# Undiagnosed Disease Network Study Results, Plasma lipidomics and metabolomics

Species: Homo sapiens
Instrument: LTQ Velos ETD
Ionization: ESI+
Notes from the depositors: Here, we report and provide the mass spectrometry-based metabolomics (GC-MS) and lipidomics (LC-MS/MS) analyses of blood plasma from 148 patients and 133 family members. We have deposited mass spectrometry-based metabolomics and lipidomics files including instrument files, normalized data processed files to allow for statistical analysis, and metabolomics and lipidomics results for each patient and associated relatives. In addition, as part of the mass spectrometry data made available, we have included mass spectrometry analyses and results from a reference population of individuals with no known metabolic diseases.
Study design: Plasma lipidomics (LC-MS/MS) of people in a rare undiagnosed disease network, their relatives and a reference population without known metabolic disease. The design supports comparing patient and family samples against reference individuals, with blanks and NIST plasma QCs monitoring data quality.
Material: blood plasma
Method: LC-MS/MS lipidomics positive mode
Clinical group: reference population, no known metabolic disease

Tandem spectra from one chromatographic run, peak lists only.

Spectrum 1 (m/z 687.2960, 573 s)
557.3419:4%,575.2946:4%,627.4309:4%,631.2885:100%,669.5692:13%,670.6351:7%

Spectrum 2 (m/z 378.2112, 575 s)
97.1246:40%,98.0914:8%,99.0976:66%,109.1253:11%,111.0539:21%,113.0036:32%,115.0957:43%,137.0259:11%,141.0531:18%,142.1815:12%,151.1794:10%,153.1514:9%,157.1606:39%,159.1416:11%,171.0156:12%,231.1660:14%,248.2475:41%,311.3203:11%,318.2063:20%,319.2684:11%,320.2790:10%,327.3541:13%,332.2614:8%,336.3608:9%,343.2172:21%,359.4217:18%,360.3229:100%,361.2365:85%

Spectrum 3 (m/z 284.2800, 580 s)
248.3127:56%,249.2593:4%,266.2990:100%,267.2584:7%

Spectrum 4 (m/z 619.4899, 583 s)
337.2415:5%,339.2487:100%,339.9120:4%,601.4618:3%

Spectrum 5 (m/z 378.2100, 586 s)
85.1072:11%,95.0758:9%,99.0754:36%,101.1147:15%,113.0527:31%,115.0945:37%,123.1263:15%,137.1779:10%,139.0657:7%,141.1351:16%,142.1172:7%,155.1338:16%,157.0894:42%,203.1286:7%,231.1762:10%,248.1555:17%,276.1333:7%,278.2772:7%,290.2711:7%,318.3095:24%,320.2210:10%,327.3546:7%,332.3274:11%,342.3211:12%,343.2494:30%,359.3549:16%,360.2202:100%,361.2679:75%

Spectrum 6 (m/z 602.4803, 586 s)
321.1901:100%

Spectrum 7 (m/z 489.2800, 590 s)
283.1331:6%,321.2148:10%,329.1483:5%,341.2509:5%,357.1620:6%,359.2169:13%,361.1913:5%,375.2729:5%,377.3260:5%,387.2935:5%,389.2840:7%,401.1373:15%,403.3409:6%,413.2669:5%,415.3503:7%,426.3600:4%,427.2245:6%,429.3161:16%,431.2544:28%,443.4244:7%,445.3466:19%,453.2997:15%,454.3068:8%,457.3200:6%,470.5247:21%,471.3976:100%,472.2740:29%,480.8491:18%

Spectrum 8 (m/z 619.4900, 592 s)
337.2469:5%,338.2706:3%,339.2902:100%,601.4904:7%

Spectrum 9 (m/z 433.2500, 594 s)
303.3128:4%,317.3149:4%,319.2044:4%,321.1306:5%,335.3052:3%,345.2346:4%,373.3297:10%,375.2614:7%,387.3775:7%,389.4299:4%,397.2705:9%,398.1744:4%,405.4928:4%,414.3470:4%,415.3472:100%,416.2177:38%

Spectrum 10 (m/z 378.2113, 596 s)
97.0834:29%,98.9998:39%,101.0781:25%,109.0375:11%,111.0931:27%,113.1411:27%,115.0675:44%,123.0597:29%,137.0524:11%,139.0001:19%,141.1748:32%,142.1226:11%,151.0700:8%,157.0704:33%,171.1024:11%,195.0910:7%,196.2032:8%,205.1304:7%,231.1473:12%,248.1720:26%,261.1866:9%,318.0265:24%,334.2841:8%,342.2809:16%,343.1972:13%,359.2958:16%,360.2423:100%,361.2062:66%

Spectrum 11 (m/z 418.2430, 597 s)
127.1553:4%,151.0889:7%,209.1389:3%,265.2581:3%,275.2020:8%,289.2419:4%,293.1939:8%,303.3160:8%,305.2612:6%,307.2869:5%,317.2483:4%,319.1737:5%,321.2626:6%,331.3396:6%,335.0916:5%,357.2904:3%,359.2327:14%,361.1076:8%,363.1090:14%,373.3102:5%,377.2150:3%,383.2469:10%,384.2902:7%,391.3833:6%,401.3556:100%,402.3152:18%

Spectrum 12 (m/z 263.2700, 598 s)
132.1283:100%,149.1615:3%,217.2110:4%,245.2097:53%

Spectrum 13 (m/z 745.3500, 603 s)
119.1324:4%,129.0233:6%,175.1699:5%,184.0734:12%,275.2670:5%,387.1510:9%,412.8465:5%,448.7672:5%,478.3957:5%,539.3156:5%,575.1759:11%,631.2343:57%,633.4084:5%,687.2948:100%,710.6665:6%,720.8401:6%

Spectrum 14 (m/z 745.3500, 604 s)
615.4298:4%,685.5148:3%,687.3214:100%,727.5751:17%,728.6383:6%

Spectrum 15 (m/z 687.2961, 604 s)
198.9919:28%,239.0467:3%,331.0858:33%,387.1480:80%,519.1091:20%,575.1714:90%,631.2343:100%,687.2964:20%

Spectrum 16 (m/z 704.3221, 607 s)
686.0263:3%,687.3759:100%,695.3757:46%,696.0833:9%

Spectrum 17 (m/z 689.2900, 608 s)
198.9918:8%,200.9886:16%,331.0855:5%,332.0889:6%,333.0824:21%,387.1479:13%,388.1512:18%,389.1452:60%,520.1124:5%,521.1068:13%,575.1722:7%,576.1744:24%,577.1698:77%,631.2304:4%,632.2369:32%,633.2328:100%,689.2957:23%

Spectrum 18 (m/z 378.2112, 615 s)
95.0858:11%,97.1051:31%,99.0879:50%,101.1397:29%,111.0962:31%,113.0677:39%,115.0615:41%,125.1176:10%,137.1543:8%,139.1655:6%,141.0778:32%,157.0541:36%,159.1632:9%,165.1757:7%,171.2123:12%,183.1611:6%,195.1567:13%,231.0222:12%,234.2372:6%,248.1460:35%,250.0508:6%,290.0992:15%,318.2060:23%,342.3459:12%,343.2827:11%,359.6801:11%,360.3218:100%,361.1912:74%

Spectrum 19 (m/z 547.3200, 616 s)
267.2308:5%,279.1706:5%,295.2109:5%,303.2370:4%,321.1215:6%,377.2254:5%,403.2906:5%,415.1954:5%,417.3014:22%,427.1955:5%,433.2739:8%,435.3661:6%,459.2589:13%,473.3850:7%,485.4090:5%,487.3549:26%,488.3624:4%,489.3269:18%,503.2657:10%,504.4456:5%,510.5036:6%,511.3807:16%,512.3425:18%,515.4926:6%,528.5297:46%,529.4420:100%,530.2994:47%,538.6769:8%

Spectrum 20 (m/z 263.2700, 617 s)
132.1575:100%,217.1797:3%,245.2293:43%

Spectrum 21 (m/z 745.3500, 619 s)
309.2334:12%,325.2061:9%,383.2897:12%,427.2951:12%,441.3075:15%,467.0455:9%,485.3367:12%,499.2424:11%,501.3196:12%,515.3364:14%,555.3119:11%,557.3440:22%,559.4519:11%,571.3268:9%,573.3702:11%,613.3561:14%,615.3655:49%,647.4216:10%,657.4509:25%,671.3885:11%,685.3615:47%,686.4508:15%,687.4659:25%,701.6981:9%,709.4474:9%,726.8585:19%,727.5858:100%,728.5810:56%

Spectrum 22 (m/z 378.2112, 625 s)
85.0448:11%,97.0470:30%,99.0654:48%,101.1187:25%,111.1425:24%,113.0760:23%,115.0264:50%,123.1523:21%,125.1508:10%,141.1335:27%,142.1588:14%,153.1741:6%,155.1851:16%,157.0803:40%,165.1516:12%,203.1899:7%,231.2154:6%,248.1747:43%,290.2573:13%,311.3481:8%,318.2596:20%,332.2726:6%,341.6929:6%,342.4075:6%,343.1337:24%,359.3423:12%,360.3060:100%,361.1954:70%

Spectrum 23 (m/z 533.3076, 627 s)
255.0837:3%,265.3129:3%,279.1529:7%,343.3090:3%,389.3319:3%,391.3612:3%,403.3277:10%,405.4304:3%,417.4811:5%,419.4523:4%,431.4149:3%,433.3484:3%,435.4049:4%,445.2552:7%,457.2607:3%,473.2384:14%,475.3060:7%,479.4229:5%,487.4517:4%,489.4958:4%,497.4792:35%,514.5144:8%,515.4152:100%,516.2783:17%,522.1386:3%,524.8643:18%

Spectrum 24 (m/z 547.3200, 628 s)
284.9881:5%,321.2442:6%,345.2385:4%,357.2072:4%,359.2132:5%,361.3560:5%,389.3859:5%,403.3770:5%,417.3036:15%,433.4134:5%,435.4407:5%,447.3011:5%,459.2715:13%,471.3845:4%,473.1539:5%,485.4757:4%,487.3033:21%,488.5975:6%,489.3811:12%,501.4373:5%,503.5137:5%,511.4776:11%,512.3620:11%,515.4560:7%,528.5812:41%,529.5338:100%,530.4052:39%,538.5876:7%

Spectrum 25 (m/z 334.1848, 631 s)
97.0616:32%,99.1262:17%,109.0317:17%,111.0681:13%,113.0907:27%,115.1414:16%,123.1085:12%,125.1185:7%,127.1537:5%,149.1407:17%,155.1288:7%,157.0818:15%,161.1461:7%,167.0697:9%,169.1470:17%,171.2059:27%,181.0118:6%,183.1747:6%,204.1721:8%,215.0980:13%,222.1213:6%,274.1604:12%,276.1837:8%,288.2090:6%,298.3425:5%,299.2284:16%,316.2263:67%,317.2302:100%

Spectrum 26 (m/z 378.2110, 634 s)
99.1308:49%,111.0791:31%,113.1203:28%,121.1270:7%,131.1025:8%,137.1296:19%,139.1048:7%,141.1230:38%,155.1002:11%,157.0690:45%,165.2046:11%,171.1948:7%,195.1504:8%,205.1514:7%,248.1865:32%,287.1970:9%,289.2981:9%,311.3135:8%,315.1608:7%,318.1443:31%,319.1747:8%,320.3409:10%,342.3166:9%,343.2712:15%,359.3844:12%,360.3851:100%,361.3104:79%,363.2173:9%

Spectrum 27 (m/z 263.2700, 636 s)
95.0850:4%,104.9919:15%,109.1008:4%,123.0801:4%,123.1164:4%,132.1379:100%,203.1060:3%,217.1580:3%,245.1160:4%,245.1527:9%,245.2259:13%

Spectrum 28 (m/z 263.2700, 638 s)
132.1004:100%,245.1851:33%

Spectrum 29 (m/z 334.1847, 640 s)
101.0691:16%,109.0814:15%,111.0638:7%,113.1347:9%,123.1223:11%,131.0886:7%,139.1197:7%,149.0594:16%,153.1129:4%,155.1963:6%,167.1378:12%,169.0754:14%,171.0522:13%,198.1954:3%,215.1812:9%,229.2897:4%,252.3131:5%,257.2006:3%,267.2649:4%,271.1215:7%,274.2692:7%,278.2888:4%,292.0912:4%,298.2970:4%,299.3214:19%,306.2027:6%,316.1940:44%,317.2032:100%

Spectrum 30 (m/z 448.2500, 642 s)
97.1245:15%,99.1238:28%,101.0598:7%,109.1447:12%,111.0770:12%,113.1059:12%,115.0454:19%,123.1597:13%,125.1575:11%,141.1448:26%,157.0331:15%,169.1229:22%,187.1682:11%,204.2050:11%,289.1561:9%,290.2200:15%,301.1263:7%,318.2047:32%,371.3022:14%,373.2974:7%,381.3487:10%,388.2972:13%,397.2765:8%,403.3232:14%,413.2845:31%,429.4329:21%,430.4004:60%,431.2567:100%
